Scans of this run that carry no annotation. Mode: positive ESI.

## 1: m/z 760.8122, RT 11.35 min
200.091=215
226.949=969
265.958=184
266.965=178
336.919=171
352.899=999
353.891=171
353.922=198
362.926=519
406.909=218
408.891=201
420.889=533
430.919=208
430.965=255
498.911=275
503.881=174
613.114=205
670.176=198

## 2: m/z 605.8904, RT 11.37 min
158.963=136
197.973=86
200.951=999
216.919=194
219.138=86
226.950=397
235.122=89
260.995=91
263.138=89
265.961=349
266.969=93
307.220=86
336.927=129
361.168=76
362.928=74
396.851=81
525.256=82
603.401=88

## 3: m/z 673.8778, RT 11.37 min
158.962=163
197.974=101
200.949=236
226.950=999
258.910=110
265.962=397
268.942=118
283.279=201
307.953=112
336.925=370
375.950=120
404.896=105
446.934=147
469.909=103
472.903=136
501.378=103
619.312=103
670.443=122

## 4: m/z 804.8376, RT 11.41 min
158.963=180
174.938=103
226.952=999
268.973=135
294.934=192
309.105=131
362.926=152
413.344=139
430.920=695
431.916=114
432.916=131
447.901=122
498.895=120
566.891=469
623.791=116
634.867=296
770.886=103
801.683=106

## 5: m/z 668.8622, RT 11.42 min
158.966=127
200.980=72
226.951=999
242.930=70
294.939=82
296.942=59
362.929=188
386.682=60
387.971=59
430.915=374
450.879=60
465.234=67
472.145=63
498.901=128
566.891=164
627.026=63
634.882=141
639.154=73

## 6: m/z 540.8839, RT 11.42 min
135.002=120
158.965=160
198.976=128
200.951=999
201.952=152
205.203=142
226.950=435
242.927=139
265.962=366
268.943=155
269.858=120
336.925=614
359.029=120
404.917=168
447.913=195
499.021=144
539.286=139
539.342=134

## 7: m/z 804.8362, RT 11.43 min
158.965=244
161.040=128
226.951=999
336.931=167
362.923=401
430.915=259
431.914=116
498.906=353
499.911=143
537.906=114
543.435=145
566.896=235
598.742=126
634.861=179
666.844=121
669.020=133
702.858=223
709.382=109

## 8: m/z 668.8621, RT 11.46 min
158.962=378
160.967=170
193.094=136
226.950=999
256.030=136
277.185=136
294.943=402
351.190=155
362.927=557
430.919=884
432.914=160
465.212=139
498.905=448
566.893=325
573.843=144
597.398=139
624.884=136
634.877=141

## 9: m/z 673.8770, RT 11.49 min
158.963=171
200.948=457
207.134=134
226.953=999
227.957=132
228.954=162
250.251=184
265.962=733
294.939=363
321.073=139
327.222=149
333.960=157
336.930=515
375.936=137
378.193=132
430.921=181
519.287=147
614.248=139

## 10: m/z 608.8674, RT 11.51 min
122.883=123
129.985=147
158.963=238
197.973=140
200.952=999
226.951=385
227.958=140
243.941=285
265.964=457
266.972=169
295.951=140
336.929=206
362.940=142
409.085=125
474.894=135
511.920=167
534.301=137
585.394=130

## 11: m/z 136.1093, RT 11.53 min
81.013=53
91.042=44
91.058=44
93.074=62
94.065=59
103.056=68
104.047=53
106.065=230
107.065=90
118.063=108
119.077=60
119.990=42
120.081=512
121.088=999
122.090=220
132.083=54
134.097=172
136.112=459

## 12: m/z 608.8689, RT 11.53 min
129.981=150
130.997=142
200.950=631
201.963=160
226.949=525
228.957=142
235.083=155
265.963=292
268.936=221
294.927=155
336.927=999
337.928=142
339.100=140
362.918=191
401.931=272
401.979=150
404.915=336
430.912=214

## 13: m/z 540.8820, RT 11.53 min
107.967=152
158.961=329
200.952=999
226.951=765
240.269=129
242.922=135
265.960=614
266.978=127
268.949=169
311.938=135
336.927=549
362.921=231
362.949=315
401.947=132
404.909=183
430.904=180
496.951=127
511.920=129

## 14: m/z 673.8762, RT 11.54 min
106.952=167
158.964=224
197.969=214
200.955=901
226.953=999
227.953=211
242.920=164
264.924=173
265.961=759
266.926=195
284.989=189
305.177=161
336.926=738
339.089=161
371.262=183
430.913=183
447.896=205
666.817=180

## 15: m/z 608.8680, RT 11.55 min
158.962=294
197.076=161
200.952=556
226.951=513
265.966=383
266.968=190
268.968=253
270.977=161
311.140=158
312.325=153
336.929=999
362.929=478
401.941=239
404.915=348
406.953=179
447.925=181
472.896=173
582.901=294

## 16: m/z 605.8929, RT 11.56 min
107.965=95
129.988=212
158.961=401
159.968=132
197.976=119
200.951=999
226.950=486
239.960=129
240.969=93
265.963=284
268.949=87
285.066=108
331.143=89
336.924=106
362.935=104
434.882=110
503.409=97
535.290=89

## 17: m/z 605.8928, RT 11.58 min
123.042=131
129.990=161
147.995=143
158.966=261
196.214=133
200.953=999
216.914=131
226.950=500
243.941=149
265.960=569
266.965=207
352.904=136
362.926=141
375.916=184
393.292=143
401.261=151
419.177=138
498.913=138

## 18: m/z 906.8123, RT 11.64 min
106.956=104
174.935=85
226.952=626
227.959=137
242.931=79
294.941=184
362.927=692
364.928=144
401.949=92
430.914=999
498.901=565
499.912=94
566.888=630
634.884=286
635.872=106
838.855=85
902.738=97
903.736=102

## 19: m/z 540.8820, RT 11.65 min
129.990=168
130.988=120
131.989=99
158.958=112
159.965=108
197.976=190
200.952=999
221.970=116
226.952=316
226.994=95
228.996=108
242.932=132
265.959=184
294.941=97
320.858=101
356.235=103
391.238=99
539.349=105

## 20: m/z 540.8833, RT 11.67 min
129.985=278
130.992=136
135.004=201
158.963=133
174.951=133
175.950=179
197.977=331
200.952=999
226.951=207
265.968=359
270.047=127
270.973=136
336.932=130
365.201=161
377.276=167
425.217=139
495.212=179
538.416=189

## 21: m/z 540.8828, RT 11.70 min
106.950=184
129.988=440
130.969=180
132.986=180
134.016=142
158.961=330
197.971=170
200.953=999
226.949=690
226.982=198
227.961=187
242.913=166
243.932=173
282.314=201
347.006=139
363.173=160
387.116=146
538.587=139

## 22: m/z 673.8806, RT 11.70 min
158.961=253
197.980=165
200.950=517
226.952=999
228.956=141
265.961=781
294.948=141
301.223=162
336.923=370
341.048=159
362.930=423
401.002=165
402.973=217
440.951=144
447.899=179
498.922=156
508.934=147
511.924=147

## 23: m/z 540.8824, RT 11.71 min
107.967=169
129.992=229
132.986=153
158.962=354
179.073=113
197.110=160
200.952=999
201.959=150
202.996=194
226.951=169
239.024=138
243.948=179
261.128=110
265.964=348
268.069=144
269.018=182
310.930=172
347.192=128

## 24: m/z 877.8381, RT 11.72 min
226.951=999
242.923=354
265.961=253
294.935=267
362.920=348
401.941=405
404.934=314
430.913=270
436.974=219
469.923=489
472.905=442
474.000=230
498.916=213
537.931=226
540.885=219
641.852=243
874.696=223
875.710=391

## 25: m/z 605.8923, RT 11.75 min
128.950=137
129.992=396
158.962=195
160.974=121
162.939=121
197.975=126
198.142=126
200.950=999
226.953=611
227.946=123
242.923=195
243.944=134
265.960=584
272.039=131
336.923=190
477.212=129
564.313=121
603.411=338

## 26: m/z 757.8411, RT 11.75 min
158.964=163
216.918=127
217.938=176
226.950=999
265.960=113
294.935=136
335.055=120
336.921=122
352.900=230
362.927=258
381.296=122
401.935=113
404.909=215
430.920=264
472.904=115
538.910=138
540.871=131
673.884=138

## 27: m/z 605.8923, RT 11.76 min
129.986=408
135.104=115
197.975=245
200.953=665
221.979=145
226.952=621
227.961=150
228.960=135
242.926=140
265.965=999
268.941=152
268.956=160
294.935=123
300.125=147
362.923=120
401.210=118
472.892=142
488.847=125

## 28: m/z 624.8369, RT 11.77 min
158.965=277
197.980=143
216.921=295
218.924=426
219.062=180
221.090=155
226.951=999
227.956=168
239.969=165
242.920=174
257.146=171
265.958=189
294.933=155
336.934=177
366.896=171
404.912=158
420.875=161
515.895=168

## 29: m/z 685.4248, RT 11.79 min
129.985=434
158.966=714
176.976=297
226.952=702
265.959=999
293.136=279
341.987=363
362.914=375
404.910=321
411.173=303
430.910=428
469.924=476
498.896=440
536.839=321
537.909=494
566.882=351
649.423=297
683.619=285

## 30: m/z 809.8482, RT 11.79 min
135.104=91
150.127=999
151.130=63
158.964=106
200.950=61
226.951=219
265.965=87
334.960=61
362.926=120
403.941=65
404.914=85
430.914=77
447.897=61
469.930=164
472.904=109
498.909=85
537.912=70
583.888=65

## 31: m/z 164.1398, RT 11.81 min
104.047=77
107.084=93
108.078=94
120.080=204
121.091=276
132.080=94
133.094=84
134.096=664
135.103=999
136.101=171
137.110=72
146.089=82
146.104=77
147.091=108
148.113=328
149.120=311
150.126=103
164.142=176

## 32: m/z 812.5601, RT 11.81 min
135.106=107
150.128=999
151.131=134
158.965=36
226.951=82
265.961=44
270.982=37
336.924=45
362.922=30
404.919=34
430.905=41

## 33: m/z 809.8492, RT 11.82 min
135.106=110
150.128=999
151.130=71
226.952=105
265.959=38
336.926=38
362.929=35
401.946=77
430.921=42
469.927=70

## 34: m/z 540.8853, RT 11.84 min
106.949=126
129.988=163
135.006=110
148.114=89
158.961=201
198.978=136
200.950=999
203.069=99
226.951=300
242.928=122
243.942=95
261.115=116
265.966=110
266.965=89
268.310=132
357.995=74
423.368=70
478.295=72

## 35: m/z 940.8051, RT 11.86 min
158.957=123
226.949=999
226.994=136
277.120=146
279.162=125
283.220=139
333.962=139
362.924=547
430.909=413
446.886=128
566.888=233
600.873=167
650.862=123
677.325=123
753.422=125
770.843=306
838.812=167
874.682=131

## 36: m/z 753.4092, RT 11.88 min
158.961=162
218.910=137
226.951=265
294.955=130
352.894=124
430.907=177
484.955=107
498.893=177
583.863=113
672.837=160
685.438=999
686.440=529
694.363=107
703.428=117
709.374=335
711.370=369
713.403=130
721.425=113

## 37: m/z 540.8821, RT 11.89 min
129.987=134
134.999=93
158.961=210
173.959=89
197.972=148
198.958=102
200.950=999
201.953=104
226.953=123
239.960=87
265.962=185
270.907=85
295.091=117
310.940=131
310.971=138
380.110=104
538.401=102
539.353=104

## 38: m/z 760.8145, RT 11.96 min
135.004=105
150.126=120
158.961=116
159.968=108
200.956=211
226.951=999
242.923=118
243.935=132
268.938=128
281.953=118
294.939=149
301.223=118
336.929=300
352.896=325
362.922=290
392.109=114
404.911=157
472.897=172

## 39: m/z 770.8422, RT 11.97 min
129.994=31
158.964=134
226.951=999
227.954=39
294.940=182
315.945=30
362.929=696
363.937=33
364.936=48
430.915=580
431.907=40
432.916=42
498.900=68
498.975=37
566.889=67
634.885=69
702.873=51

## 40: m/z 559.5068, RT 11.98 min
90.978=216
129.990=206
158.966=558
216.921=483
217.915=197
218.926=324
226.953=999
252.916=267
287.201=272
289.909=206
292.105=197
343.177=188
366.900=253
411.081=197
434.886=216
435.910=197
485.352=188
557.419=202

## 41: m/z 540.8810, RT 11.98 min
129.986=421
130.995=195
158.967=127
200.951=999
226.951=360
239.967=124
243.942=171
263.737=139
265.966=457
266.969=159
267.985=200
269.074=144
270.954=130
278.150=144
280.975=133
293.134=124
339.009=153
375.945=133

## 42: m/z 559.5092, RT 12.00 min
129.988=234
158.963=486
162.948=270
208.969=318
216.922=875
217.924=203
218.921=199
226.952=999
226.978=287
227.953=234
234.023=208
284.905=168
290.116=186
293.137=177
294.936=164
298.921=438
341.028=164
362.943=186

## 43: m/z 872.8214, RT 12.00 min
65.922=169
159.973=160
226.952=999
265.965=192
294.942=294
334.215=169
362.928=827
385.713=192
430.917=562
431.926=198
479.800=160
499.911=160
540.901=169
566.891=192
634.856=163
634.893=242
702.868=204
770.855=163

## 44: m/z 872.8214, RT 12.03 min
158.963=221
207.117=153
226.952=999
295.951=118
336.927=150
362.922=470
364.944=136
401.952=125
430.920=336
432.921=141
496.965=125
500.895=120
634.882=188
635.877=120
639.094=127
702.879=143
767.377=141
838.824=237

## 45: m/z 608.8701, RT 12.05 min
129.988=206
158.964=199
200.952=297
226.949=409
244.919=171
265.964=842
270.985=426
302.964=203
311.929=185
336.930=999
403.942=175
404.763=185
404.917=468
430.917=224
446.929=185
472.912=255
514.893=286
547.368=203

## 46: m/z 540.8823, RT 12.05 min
130.995=154
135.006=137
143.010=119
158.961=335
174.951=170
197.981=135
200.953=999
226.951=245
243.940=98
259.113=123
268.885=109
270.968=109
282.273=133
335.100=130
339.083=100
427.237=109
491.912=123
539.375=95

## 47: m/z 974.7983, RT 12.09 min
90.979=105
226.954=462
294.942=83
362.934=254
430.922=999
431.936=124
498.908=359
566.905=538
567.907=76
568.900=102
634.884=279
702.781=68
702.873=137
703.860=96
704.877=65
774.958=63
838.851=92
974.813=75

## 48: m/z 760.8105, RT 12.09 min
216.925=157
217.938=106
226.956=999
227.007=129
230.943=155
270.977=114
297.999=110
336.931=151
352.899=140
354.902=99
362.934=396
420.895=174
422.883=116
430.920=101
434.903=103
491.277=142
578.647=105
608.896=138

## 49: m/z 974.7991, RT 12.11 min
226.952=999
362.930=359
363.938=99
430.921=904
432.929=134
498.909=595
499.902=196
566.904=521
567.903=146
634.884=211
635.892=205
636.892=166
701.820=104
702.869=378
703.869=101
770.852=113
771.900=96
906.837=115

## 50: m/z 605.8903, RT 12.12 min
129.988=716
153.047=134
158.968=340
180.985=185
187.111=149
198.975=194
200.955=635
216.921=140
226.955=835
243.938=164
264.963=170
265.900=134
265.967=999
268.946=170
310.931=155
343.233=137
366.912=137
603.430=227

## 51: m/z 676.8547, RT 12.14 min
200.953=266
200.981=207
226.952=610
233.172=171
242.924=243
265.965=383
266.961=187
268.947=187
303.214=174
336.933=999
362.924=518
401.944=319
404.922=185
404.972=168
430.911=241
472.904=347
514.916=190
540.895=207

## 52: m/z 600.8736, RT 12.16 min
90.976=63
158.964=261
226.949=999
227.956=81
229.137=55
294.939=96
295.947=99
361.165=56
362.926=406
430.917=391
447.100=56
464.842=50
498.906=145
498.953=75
553.347=51
565.311=53
566.896=80
592.818=52

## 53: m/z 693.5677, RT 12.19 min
158.965=274
200.948=161
216.921=156
226.951=999
227.947=150
265.961=241
294.926=255
297.969=148
311.927=178
344.864=150
349.946=148
352.904=337
354.886=153
368.909=181
430.521=194
474.903=156
570.857=208
693.573=599

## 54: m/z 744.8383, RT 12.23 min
158.962=260
226.949=716
265.963=219
294.937=270
333.952=203
336.924=655
362.923=226
401.937=533
404.918=462
430.898=327
469.910=223
472.899=999
474.939=351
498.894=253
540.883=827
608.875=257
699.721=233
702.854=257

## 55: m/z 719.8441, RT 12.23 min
135.000=146
158.960=186
200.946=141
226.948=999
228.951=146
242.925=202
242.985=242
243.942=295
265.962=197
294.931=146
333.944=175
362.925=266
375.959=149
378.908=167
399.254=151
401.933=162
547.359=189
675.626=146

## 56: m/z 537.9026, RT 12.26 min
90.977=189
129.985=628
158.962=302
197.972=422
200.948=999
221.967=203
226.946=930
230.923=306
265.965=364
267.063=185
282.273=189
297.164=192
421.037=168
434.887=192
535.251=230
535.500=209
536.237=206
536.329=275

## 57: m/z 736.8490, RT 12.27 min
158.961=82
226.948=999
362.924=338
392.999=76
430.912=287
469.921=71
498.905=210
499.917=136
502.818=74
566.887=381
599.863=78
634.875=179
696.108=65
702.867=85
704.857=67
729.872=74
733.829=67
734.568=65

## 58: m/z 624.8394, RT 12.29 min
90.982=148
200.951=217
201.946=161
205.046=105
216.918=488
226.946=999
227.946=133
235.089=112
238.935=164
254.964=105
281.141=151
285.129=130
339.070=161
352.924=128
362.914=107
377.287=151
430.910=153
502.866=158

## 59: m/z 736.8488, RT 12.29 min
158.960=342
226.948=999
258.894=132
294.930=345
294.958=193
319.245=129
362.923=824
363.935=134
409.209=129
426.835=134
430.910=464
431.911=129
498.907=385
566.880=370
567.890=203
634.871=142
702.844=365
703.878=137

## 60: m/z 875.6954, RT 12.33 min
158.960=299
212.172=158
226.950=999
273.183=155
294.929=200
362.923=302
430.912=790
431.911=161
432.947=175
469.925=226
498.898=341
507.156=189
556.871=166
566.888=268
635.867=147
770.859=277
873.698=243
875.701=404

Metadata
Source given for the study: Scleractinia
Mass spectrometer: maXis
Preparation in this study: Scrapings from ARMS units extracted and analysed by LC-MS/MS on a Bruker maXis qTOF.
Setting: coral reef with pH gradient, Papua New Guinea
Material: ARMS unit scrapings
Method: maXis qTOF LC-MS
Project: Papua New Guinea pH gradient ARMS
Tags: marine, coral, ARMS
